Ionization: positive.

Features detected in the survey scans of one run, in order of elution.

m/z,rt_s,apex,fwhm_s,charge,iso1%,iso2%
265.023,70,2.4e1,4,-,-,-
105.110,70,1.2e1,6,-,-,-
138.056,70,1.9e1,9,-,-,-
115.044,70,1.7e1,6,-,-,-
113.967,71,1.7e1,10,-,-,-
114.975,71,1.2e1,10,-,-,-
543.138,72,6.8e1,6,1,30,15
189.043,72,1.9e1,3,-,-,-
325.053,73,5.3e1,4,-,-,-
141.965,73,3.1e1,10,-,-,-
435.016,73,1.5e1,3,-,-,-
230.997,75,2.1e1,3,-,-,-
143.036,75,1.7e1,5,-,-,-
158.961,75,1.4e1,7,-,-,-
127.041,76,2.6e1,9,-,-,-
130.051,77,3.5e1,4,-,-,-
128.954,77,1.7e1,5,-,-,-
495.019,77,2.1e1,5,-,-,-
514.132,78,5.8e1,4,-,-,-
148.060,78,4.7e1,3,-,-,-
275.999,78,3.9e1,11,-,-,-
145.051,78,1.9e1,5,-,-,-
152.060,78,4.7e1,5,-,-,-
102.095,78,1.4e1,6,-,-,-
152.056,79,4.6e1,5,-,-,-
308.101,79,3.5e1,3,-,-,-
130.090,79,3.4e1,3,-,-,-
124.042,79,3.1e1,6,-,-,-
115.040,79,2.3e1,9,-,-,-
143.038,79,1.8e1,5,-,-,-
204.091,79,1.4e1,2,-,-,-
136.064,80,6.2e1,4,-,-,-
148.063,80,3.7e1,14,-,-,-
189.035,80,1.4e1,4,-,-,-
113.964,81,1.7e1,4,-,-,-
128.956,81,1.8e1,10,-,-,-
382.024,81,1.7e1,4,-,-,-
147.031,81,1.7e1,6,-,-,-
426.021,81,1.4e1,2,-,-,-
449.985,81,1.2e1,3,-,-,-
263.018,82,5.6e1,6,-,-,-
383.085,82,1.9e1,3,-,-,-
134.043,83,2.1e1,4,-,-,-
127.045,83,1.4e1,3,-,-,-
189.040,84,2.2e1,5,-,-,-
102.059,84,1.1e1,8,-,-,-
277.038,84,5.3e1,8,-,-,-
104.109,84,5.0e1,11,-,-,-
182.083,84,1.2e1,4,-,-,-
138.061,85,1.4e1,5,-,-,-
104.056,86,3.4e1,5,-,-,-
147.082,86,1.5e1,4,-,-,-
102.090,86,1.4e1,5,-,-,-
130.967,86,1.2e1,4,-,-,-
165.056,87,5.6e1,4,-,-,-
118.092,87,1.5e1,3,-,-,-
451.988,88,2.7e1,4,-,-,-
320.149,88,2.3e1,6,-,-,-
391.983,88,1.7e1,4,-,-,-
223.063,88,1.6e1,6,-,-,-
127.039,88,1.3e1,5,-,-,-
461.980,89,4.6e1,3,-,-,-
123.008,89,3.2e1,4,-,-,-
189.127,89,2.0e1,3,-,-,-
588.067,89,1.7e1,3,-,-,-
445.995,89,1.4e1,3,-,-,-
187.111,90,2.2e1,4,-,-,-
121.063,90,1.3e1,5,-,-,-
157.013,90,6.1e1,7,-,-,-
674.179,90,3.0e1,5,-,-,-
435.993,90,2.2e1,5,-,-,-
363.554,90,1.8e1,4,-,-,-
193.045,90,1.8e1,4,-,-,-
215.021,91,6.2e1,4,-,-,-
147.033,91,5.5e1,5,-,-,-
130.051,91,5.3e1,14,-,-,-
568.146,91,2.9e1,3,-,-,-
589.085,91,1.4e1,6,-,-,-
545.137,91,1.3e1,4,-,-,-
391.990,91,2.9e1,3,-,-,-
102.094,91,2.4e1,6,-,-,-
113.966,94,2.6e1,4,-,-,-
346.132,94,2.4e1,5,-,-,-
170.087,94,1.8e1,5,-,-,-
153.040,96,1.8e1,6,-,-,-
211.971,96,1.6e1,7,-,-,-
256.132,96,4.8e1,4,-,-,-
130.972,98,2.4e1,5,-,-,-
160.111,98,1.1e1,4,-,-,-
228.970,98,3.5e1,5,-,-,-
170.082,98,2.4e1,9,-,-,-
128.953,98,2.1e1,8,-,-,-
127.042,98,1.7e1,11,-,-,-
104.107,99,2.4e1,8,-,-,-
241.160,99,1.2e1,5,-,-,-
113.966,100,2.5e1,4,-,-,-
263.018,100,1.2e1,5,-,-,-
124.049,100,2.3e1,5,-,-,-
292.147,101,1.5e1,5,-,-,-
102.094,103,1.6e1,6,-,-,-
